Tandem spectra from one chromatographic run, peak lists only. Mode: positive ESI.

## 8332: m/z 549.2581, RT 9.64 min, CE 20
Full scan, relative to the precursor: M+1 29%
dominant, >50%: [549.2597]
major, 20-50%: [375.1734]
minor, 5-20%: [133.1015 135.0416 154.1246 157.0952 161.1342 169.0645 173.1277 179.1037 213.0534 336.1079 337.2886 354.1011 356.2201 372.2186 373.1347 373.2353 376.1768 386.1312 513.3223 547.2414]

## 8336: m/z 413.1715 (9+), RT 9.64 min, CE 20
dominant, >50%: [45.0321 46.0641 57.0682 159.1145 201.1595 219.1707 237.1454 239.1613]
major, 20-50%: [43.0246 43.0545 82.5571 86.0583 91.0537 128.0603 145.0991 174.1351 179.1020 183.0976 183.1138 236.1355 237.1816 337.2522]

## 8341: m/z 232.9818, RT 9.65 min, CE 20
dominant, >50%: [55.0528 115.0505 187.0697]
major, 20-50%: [41.0396 43.0538 45.0324 53.0375 79.0533 86.0947 145.1078 149.1319 161.1295 165.0543 173.0567 176.0583 215.1362]
minor, 5-20%: [94.8572 99.4393]

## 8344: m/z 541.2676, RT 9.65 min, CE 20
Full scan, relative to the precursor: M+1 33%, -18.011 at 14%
dominant, >50%: [61.0384]
minor, 5-20%: [57.0684 133.0984 141.0166 163.0183 177.0372 209.1323 241.1914 251.1738 287.1967 288.1991 305.2068 315.2284 331.2221 333.2331 349.1123 349.2299 366.1279]
trace, <5%: [45.0320 131.0824 242.1958 362.2247]

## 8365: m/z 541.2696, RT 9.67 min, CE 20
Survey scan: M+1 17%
dominant, >50%: [61.0389 287.1956]
major, 20-50%: [305.2065]
minor, 5-20%: [44.0120 138.0503 139.0728 145.0991 147.1140 199.0223 212.1475 221.1350 229.1542 237.0658 269.1806 271.2008 274.1440 288.1956 347.2175 349.2321 366.2628 500.2871 502.1305]

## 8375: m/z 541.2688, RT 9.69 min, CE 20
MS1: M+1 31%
dominant, >50%: [61.0389]
major, 20-50%: [287.1976]
minor, 5-20%: [44.0130 125.0953 130.0765 159.1152 169.0975 175.0739 175.1089 192.0847 231.1582 253.1962 269.1856 270.1905 288.1989 289.2077 290.1380 305.2037 334.9859 349.2319 350.2343 365.2644]

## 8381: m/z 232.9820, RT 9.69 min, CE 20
dominant, >50%: [43.0180 43.0539 65.0388 117.0681 143.0489 144.0871 173.0583]
major, 20-50%: [57.9330 59.0470 123.0813 142.0514]
minor, 5-20%: [53.8941 57.4696 58.9251 61.0505 117.3437 123.4080 138.6695 157.4501 176.1733 183.0610 202.1813]

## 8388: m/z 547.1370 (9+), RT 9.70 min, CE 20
dominant, >50%: [135.0413 149.0201 197.0771 353.0976 371.1063 549.2571]
major, 20-50%: [45.0345 61.0114 81.0336 95.0166 127.0504 171.0441 231.0626 235.1081 273.2169 323.0842 335.0853 371.2134 550.2590]
minor, 5-20%: [203.0681 248.0770 358.9988]

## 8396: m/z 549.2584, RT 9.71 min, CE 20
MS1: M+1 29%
dominant, >50%: [549.2589]
major, 20-50%: [135.0417 373.2277]
minor, 5-20%: [67.0528 107.0848 136.0438 186.9610 197.9839 202.0520 203.0701 226.9641 232.0647 256.0896 296.2147 314.1764 337.2306 341.1353 354.1036 371.1093 372.1100 373.2570 375.1724]

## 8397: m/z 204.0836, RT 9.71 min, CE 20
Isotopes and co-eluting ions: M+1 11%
dominant, >50%: [54.0363 102.0424 115.0533 171.0379 196.9678]
major, 20-50%: [55.0523 69.0330]
minor, 5-20%: [58.0405 68.9306 137.8416 200.8404]

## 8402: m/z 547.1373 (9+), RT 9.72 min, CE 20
dominant, >50%: [135.0424 149.0207 353.0949 549.2600]
major, 20-50%: [203.0680 231.0619 354.0988 371.1057 373.2303]
minor, 5-20%: [129.0683 141.0149 155.0855 157.0624 190.0529 201.0511 214.2151 282.0492 291.2295 323.0847 335.0851 371.2139 550.2633]

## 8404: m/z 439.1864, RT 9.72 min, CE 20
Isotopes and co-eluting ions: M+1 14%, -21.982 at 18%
dominant, >50%: [57.0687 81.0699 107.0459 173.0748 185.1312 189.0514 206.0838 232.9827 264.1629 315.1800 329.1353 439.1830]
major, 20-50%: [67.0539 121.0636 137.0919 203.0690 206.0346 244.1975 263.1599 270.9702 275.1420 387.2499]

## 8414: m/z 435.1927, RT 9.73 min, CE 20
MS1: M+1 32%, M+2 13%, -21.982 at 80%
dominant, >50%: [121.1000 189.0508 199.0178]
major, 20-50%: [67.0516 69.0674 88.0733 105.0670 110.1040 119.0830 135.0772 145.0998 149.0191 150.1320 165.0878 191.0662 220.2641 223.1002 232.9848 260.1697 274.1435 322.0679 435.1922]

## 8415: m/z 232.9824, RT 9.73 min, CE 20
dominant, >50%: [115.0534]
major, 20-50%: [41.0378 42.0328 43.0173 57.0726 103.0532 115.0629 119.0850 121.0640 131.0476 148.1178 153.0283]
minor, 5-20%: [41.5581 43.5179 107.3766 127.0525 138.4068 145.0982 171.8732 174.1120 186.0837 227.9910]

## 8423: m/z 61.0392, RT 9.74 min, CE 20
dominant, >50%: [59.5833]

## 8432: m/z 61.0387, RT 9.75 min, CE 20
dominant, >50%: [40.0820 46.1080 46.8452 52.1012]

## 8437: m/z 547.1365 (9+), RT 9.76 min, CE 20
dominant, >50%: [135.0416 149.0207 231.0623 353.0955 549.2595]
major, 20-50%: [61.0400 73.0282 121.0238 141.0172 157.0650 177.0509 197.0784 209.1284 335.0865 354.0987 371.1166 371.2132 371.2549 372.1135 374.2316]
minor, 5-20%: [178.9990 201.0481]

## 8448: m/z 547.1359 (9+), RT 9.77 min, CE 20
dominant, >50%: [149.0213 353.0965]
major, 20-50%: [61.0393 135.0419 203.0682 231.0609 323.0838 335.0887 371.1073 371.2128]
minor, 5-20%: [45.0312 71.0847 81.0350 114.0657 137.0490 241.0770 249.0881 317.1920 342.0907 354.1048 371.2423 549.2598]

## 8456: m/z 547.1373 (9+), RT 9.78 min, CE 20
dominant, >50%: [135.0418 149.0209 203.0669 231.0612 353.0958 371.2121 549.2584]
major, 20-50%: [45.0321 95.0473 123.0785 129.0643 141.0151 147.0448 160.1319 189.0514 249.0714 277.1135 282.0467 320.2281 335.0865 354.1030 371.1053]

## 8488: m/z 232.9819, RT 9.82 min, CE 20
dominant, >50%: [41.0387 54.0328 91.0534 137.0933 153.0260 159.1147 163.0368 205.1196]
major, 20-50%: [43.0157 68.9413 203.9954]
minor, 5-20%: [45.6269 47.8684 69.9075 90.4639 101.7661 118.3521 119.2223 120.5456 139.7599 146.7499 160.1099]

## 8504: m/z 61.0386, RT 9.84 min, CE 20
dominant, >50%: [53.2097]

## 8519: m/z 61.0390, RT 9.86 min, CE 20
dominant, >50%: [57.1245]

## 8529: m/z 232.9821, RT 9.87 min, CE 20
dominant, >50%: [41.0379]
major, 20-50%: [43.0193 57.0696 67.0503 128.0584 133.0984 137.0587 159.1127 177.0902 187.1434 189.1244 190.0964 191.1440 205.0610]
minor, 5-20%: [42.2990 51.9708 52.4193 53.1410 66.7352 68.6881 69.0847 72.0366]

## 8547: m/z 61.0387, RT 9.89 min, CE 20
dominant, >50%: [43.9878]

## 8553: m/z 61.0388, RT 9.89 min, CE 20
dominant, >50%: [44.8826 56.7285 57.6079]

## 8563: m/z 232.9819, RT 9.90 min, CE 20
dominant, >50%: [43.0180 44.0577 107.0824 115.0493 137.0570 143.0847]
major, 20-50%: [53.0388 67.0539 69.0687 71.0499 108.0807 116.0564 129.0677 133.0633 141.0677 144.0777 178.0766 187.0805 189.0916 198.0654]
minor, 5-20%: [53.2671 78.0229]

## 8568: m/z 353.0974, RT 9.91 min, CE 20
dominant, >50%: [151.0367 185.0580 305.0776 335.0872]
major, 20-50%: [41.0379 43.0536 128.0589 133.1016 137.0219 153.0538 165.0667 190.0759 191.0962 207.0814 219.0763 235.0723 259.0762 262.0557 277.0801 278.0537 320.0623 337.1028]

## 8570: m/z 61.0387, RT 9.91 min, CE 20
dominant, >50%: [43.2198 44.8636 45.9161 48.0186 53.9783]

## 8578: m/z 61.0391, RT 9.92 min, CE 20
dominant, >50%: [40.8780 43.2798 47.9881 53.5818 54.3114]

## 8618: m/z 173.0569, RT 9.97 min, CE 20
dominant, >50%: [43.0276 65.0371 71.9525 115.0520 116.0545 130.0768]
major, 20-50%: [59.7391 63.0219]
minor, 5-20%: [40.1855 59.4499 64.6032 84.8451 89.8535 90.6972 92.4510 114.7919 148.6026 154.4334]

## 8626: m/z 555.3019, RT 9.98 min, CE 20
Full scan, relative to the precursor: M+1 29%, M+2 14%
dominant, >50%: [555.3022]
minor, 5-20%: [43.0547 44.0501 44.0575 60.0798 61.0393 124.8962 133.0981 144.1016 157.0533 163.1050 169.1012 183.9021 189.1612 215.1391 241.1967 330.1842 342.0711 345.2121 360.2505 379.2389 476.2653]

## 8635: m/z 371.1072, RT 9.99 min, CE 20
dominant, >50%: [45.0331 55.0561 105.0680 135.0414 143.0836 161.0577 185.0592 190.0610 239.1581 256.1046 263.1578 269.0081]
major, 20-50%: [61.0384 112.9639 121.0260 180.1020 204.1038 226.0516 233.0742 257.1095 310.2217 355.2442]

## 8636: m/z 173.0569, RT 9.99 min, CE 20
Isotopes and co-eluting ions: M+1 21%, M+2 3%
dominant, >50%: [115.0526]
major, 20-50%: [91.0511 116.0569 143.0474 144.0495]
minor, 5-20%: [141.9948 150.1894]

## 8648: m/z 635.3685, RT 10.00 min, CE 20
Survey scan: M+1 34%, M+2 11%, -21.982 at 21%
dominant, >50%: [329.1785]
minor, 5-20%: [330.1809]
trace, <5%: [148.0694]

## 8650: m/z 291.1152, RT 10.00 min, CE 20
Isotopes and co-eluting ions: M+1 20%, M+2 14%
dominant, >50%: [201.0517]
major, 20-50%: [115.0521 143.0470]
minor, 5-20%: [116.0556 171.0398 202.0567 291.1172]
trace, <5%: [41.0388 55.0526 127.0526 145.0679 159.0416 169.1006]

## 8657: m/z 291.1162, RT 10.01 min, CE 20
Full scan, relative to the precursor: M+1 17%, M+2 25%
dominant, >50%: [115.0522 201.0521]
minor, 5-20%: [43.0249 43.0545 90.0499 103.0527 105.0664 116.0551 120.0820 137.0604 143.0460 151.1058 171.0426 171.0766 173.0557 190.1196 202.0569 203.0604 291.1137]
trace, <5%: [43.0166 51.0225 144.0555]

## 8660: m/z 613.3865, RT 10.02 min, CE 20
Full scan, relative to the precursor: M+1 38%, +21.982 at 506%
dominant, >50%: [182.1147 307.1976]
major, 20-50%: [180.0993 305.1819]
minor, 5-20%: [122.0948 164.1062 247.1764 308.2004 329.1775]
trace, <5%: [181.1025 201.1549 289.1862 306.1893 391.1193]

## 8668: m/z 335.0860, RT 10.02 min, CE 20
dominant, >50%: [43.0184 46.0642 55.0540 95.0842 219.0763 247.0733 305.0769 335.0850]
major, 20-50%: [46.0364 56.0571 81.0676 107.0461 125.9754 128.0602 150.0973 193.0633 199.0225 200.0665 202.0721 205.0660 300.0683 316.1942]

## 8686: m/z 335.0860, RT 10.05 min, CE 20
dominant, >50%: [43.0538 105.0684 173.0949 191.0743]
major, 20-50%: [61.0370 67.0527 131.0791 142.1201 144.0886 145.1035 161.0557 163.0725 165.0514 203.0678 207.0556 217.0850 218.1209 233.0619 247.0692 247.1417 272.1383 301.2080]

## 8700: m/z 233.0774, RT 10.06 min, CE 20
dominant, >50%: [173.0576 214.1030]
major, 20-50%: [41.0389 47.2538 55.0179 55.0526 107.0480 115.0517 145.1004 149.0762 175.2441 185.0589 187.1114]
minor, 5-20%: [73.2422 121.1833]

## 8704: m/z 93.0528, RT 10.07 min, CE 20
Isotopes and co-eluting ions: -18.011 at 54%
dominant, >50%: [77.0377]
minor, 5-20%: [46.9658 68.9306 86.8884]

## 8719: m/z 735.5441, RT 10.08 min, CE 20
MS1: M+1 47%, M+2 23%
dominant, >50%: [274.2698]
major, 20-50%: [275.2722]
minor, 5-20%: [256.2600]
trace, <5%: [429.1770]

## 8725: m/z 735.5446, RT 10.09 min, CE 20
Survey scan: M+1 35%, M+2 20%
dominant, >50%: [274.2698]
minor, 5-20%: [275.2740]
trace, <5%: [184.0717]

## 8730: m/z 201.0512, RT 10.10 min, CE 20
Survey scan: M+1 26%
dominant, >50%: [55.0162 55.0543]
minor, 5-20%: [52.9944 69.0559]

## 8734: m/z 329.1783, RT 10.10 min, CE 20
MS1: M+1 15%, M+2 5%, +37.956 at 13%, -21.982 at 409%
dominant, >50%: [329.1792]
major, 20-50%: [69.0666 109.0987 148.0713 173.0873 204.0963]
minor, 5-20%: [57.0688 128.0589 131.0446 147.0262 175.0716 177.1612 180.0133 205.0699 210.0748 224.1296 269.1681 271.2001 274.2669 295.1337 295.2047]
trace, <5%: [293.1164]

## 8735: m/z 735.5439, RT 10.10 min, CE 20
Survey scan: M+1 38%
dominant, >50%: [274.2698]
minor, 5-20%: [275.2735]

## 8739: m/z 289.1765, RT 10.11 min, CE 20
dominant, >50%: [115.0515 201.0514]
major, 20-50%: [43.0538 57.0688 143.0475]
minor, 5-20%: [43.0207 57.0326 66.5878 81.0689 103.0506 116.0444 117.0664 119.0812 128.0571 139.0828 147.0794 163.0717 171.0429 177.0887 188.9643 189.0853 193.0836]

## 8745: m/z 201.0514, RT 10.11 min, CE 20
dominant, >50%: [53.0381 55.0205 55.0542 63.0235 75.0219 117.0678 201.0522]
major, 20-50%: [160.0856]
minor, 5-20%: [40.7033 42.6698 49.6175 61.7278 64.3962 65.2161 78.2897]

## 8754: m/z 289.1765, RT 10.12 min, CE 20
dominant, >50%: [57.0699 115.0521 201.0514]
major, 20-50%: [41.0389 71.0487 81.0333 81.0692 135.0432 143.0495 171.0425]
minor, 5-20%: [43.0183 43.0536 53.0015 56.9631 88.0758 106.0838 135.1510 191.1400 196.1240 211.1881 213.1240 243.1138]

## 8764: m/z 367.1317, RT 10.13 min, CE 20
dominant, >50%: [43.0535 113.0575 367.1305]
major, 20-50%: [41.0377 43.0199 58.0644 60.0791 69.0677 86.0302 107.0816 125.0582 126.0198 158.0518 161.0584 163.1455 183.0992 189.1096 199.0175 221.1515 251.1777 268.1455 308.1879]

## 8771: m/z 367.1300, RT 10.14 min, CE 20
dominant, >50%: [61.0398 187.1430]
major, 20-50%: [40.9605 41.0438 44.0501 45.0320 71.0848 108.0879 121.0971 122.0653 139.0046 149.0953 156.0906 157.1585 159.1149 168.0927 181.0087 184.0745 199.0176 204.0565 334.0120 367.1326]

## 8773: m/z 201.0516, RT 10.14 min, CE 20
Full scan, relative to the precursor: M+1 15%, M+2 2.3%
dominant, >50%: [55.0177 55.9336 116.0554 143.0460 145.0997 161.0941 186.1012]
major, 20-50%: [139.8668]
minor, 5-20%: [62.9190 113.1442 131.9890 132.8318 142.9065]

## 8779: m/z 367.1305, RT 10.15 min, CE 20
dominant, >50%: [43.0537 93.0866 177.1611 199.0179 251.1215 268.1508]
major, 20-50%: [45.0332 61.0381 83.0204 85.0266 129.0676 163.1430 184.0680 185.1215 221.1298 265.2697 267.1035 274.1448 288.1980 297.1469 331.1906 338.1341]

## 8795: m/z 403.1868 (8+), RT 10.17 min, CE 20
dominant, >50%: [227.1593 403.1870]
major, 20-50%: [61.0396]
minor, 5-20%: [42.0334 59.0470 71.0477 83.0833 109.0985 121.0636 124.1236 129.0657 133.0996 147.9769 148.1166 189.1259 190.0828 209.1888 221.0478 274.1420 278.1064 367.2924 386.3068]

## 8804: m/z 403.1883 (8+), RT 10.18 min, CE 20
dominant, >50%: [61.0388 227.1609 403.1876]
major, 20-50%: [169.1009 385.3036]
minor, 5-20%: [43.0167 115.0831 130.0677 142.0767 166.0828 172.9731 193.1196 198.1899 226.1843 228.1806 275.1703 279.1319 280.9974 331.1876 343.1204 344.1382 405.1840]

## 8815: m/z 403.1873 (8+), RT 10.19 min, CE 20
dominant, >50%: [61.0424 62.0580 213.1591 227.1576 227.1742 403.1863 405.3223]
major, 20-50%: [43.0166 46.0644 69.0688 81.0687 159.1149 174.1076 183.1141 197.1289 237.1418 240.1817 245.0807 359.1769 385.3088 405.2200 553.3101]

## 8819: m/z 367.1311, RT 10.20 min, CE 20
dominant, >50%: [42.0416 55.0530 55.0694 58.0441 60.0819 85.0243 119.0845 126.0427 163.0743 199.0195 250.1105 268.1486]
major, 20-50%: [41.0377 84.0783 110.9237 147.0793 165.0902 210.0677 264.1346 264.2652 297.1674 367.1299]

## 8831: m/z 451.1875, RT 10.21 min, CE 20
dominant, >50%: [257.1455 275.1564 276.1600 277.1716]
major, 20-50%: [57.0318 114.0652 121.0985 133.0914 149.9599 157.0087 171.9454 185.1290 201.1611 215.0604 225.1831 244.1367 275.1212 275.2321 276.0700 285.1411 303.1281 414.2318]

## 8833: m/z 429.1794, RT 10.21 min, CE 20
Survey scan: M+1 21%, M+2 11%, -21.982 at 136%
dominant, >50%: [163.1096 165.0882 429.1807]
major, 20-50%: [61.0388 121.0625 129.0657 140.9234 151.1094 166.0592 168.1355 179.0824 209.1297 211.1464 213.1246 248.0893 251.1560 252.1564 253.2147 274.1803 336.1033 341.1632 387.1758]

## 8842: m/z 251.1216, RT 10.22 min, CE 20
dominant, >50%: [55.0538]
major, 20-50%: [43.0186 56.0125 67.0421 69.0765 98.1010 105.0695 109.0988 111.0777 117.0513 125.0568 127.0473 135.0762 141.0900 145.1015 220.0078]
minor, 5-20%: [67.0335 92.0313 93.1065 177.5412]

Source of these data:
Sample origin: Homo sapiens
MS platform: Bruker TIMS tof MS
This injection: material: urine; extract: untreated raw urine; sample source: Urine; chromatography: Reversed phase; Bruker Intensity Solo 1.8 C18-2 (2.1 × 100 mm 1.8 μm 90 Å); factor: Metabolite peak Area
Data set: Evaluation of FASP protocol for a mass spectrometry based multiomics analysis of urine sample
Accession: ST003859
